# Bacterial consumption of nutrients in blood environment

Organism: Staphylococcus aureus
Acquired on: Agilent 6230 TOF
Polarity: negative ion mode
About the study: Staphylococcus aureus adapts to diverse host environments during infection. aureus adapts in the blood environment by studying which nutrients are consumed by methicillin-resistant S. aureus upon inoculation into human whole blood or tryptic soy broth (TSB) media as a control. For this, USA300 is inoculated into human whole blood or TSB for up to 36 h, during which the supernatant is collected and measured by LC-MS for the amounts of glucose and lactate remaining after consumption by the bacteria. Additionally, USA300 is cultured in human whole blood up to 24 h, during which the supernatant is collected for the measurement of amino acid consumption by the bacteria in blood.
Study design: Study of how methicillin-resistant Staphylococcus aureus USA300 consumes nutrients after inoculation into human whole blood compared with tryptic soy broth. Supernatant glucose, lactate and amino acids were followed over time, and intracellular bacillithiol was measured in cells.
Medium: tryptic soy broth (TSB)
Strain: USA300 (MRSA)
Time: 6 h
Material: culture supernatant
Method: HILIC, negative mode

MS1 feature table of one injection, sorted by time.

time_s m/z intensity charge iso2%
533 568.308 6.1e3 1 -
534 266.932 7.8e3 - -
535 181.976 6.8e3 - -
535 220.937 6.6e3 - -
537 232.092 2.2e4 - -
537 225.070 6.7e3 - -
537 208.082 6.2e3 - -
537 203.102 5.9e3 - -
538 510.181 8.1e3 - -
539 331.002 1.4e4 - -
539 333.007 1.2e4 - -
539 326.076 9.2e3 - -
539 311.023 6.3e3 - -
540 224.076 3.6e4 - -
540 243.115 1.2e4 - -
540 300.078 6.6e3 - -
540 394.063 5.9e3 - -
541 519.241 1.1e4 1 -
541 608.339 8.5e3 1 -
541 316.052 6.6e3 - -
542 298.009 8.9e3 - -
542 284.130 6.5e3 - -
542 1037.999 6.3e3 - -
542 220.072 5.8e3 - -
543 805.354 1.5e4 1 20
543 282.036 1.3e4 - -
543 251.099 8.0e3 - -
543 448.161 7.5e3 - -
543 365.997 6.9e3 - -
543 765.306 6.2e3 1 -
544 775.344 1.7e4 1 -
544 389.039 1.7e4 - -
544 310.102 1.5e4 - -
544 136.984 1.0e4 - -
545 378.092 8.1e3 - -
545 86.988 6.5e3 - -
546 791.339 1.5e4 1 -
546 65.999 1.3e4 - -
546 239.089 1.2e4 - -
546 186.917 8.9e3 - -
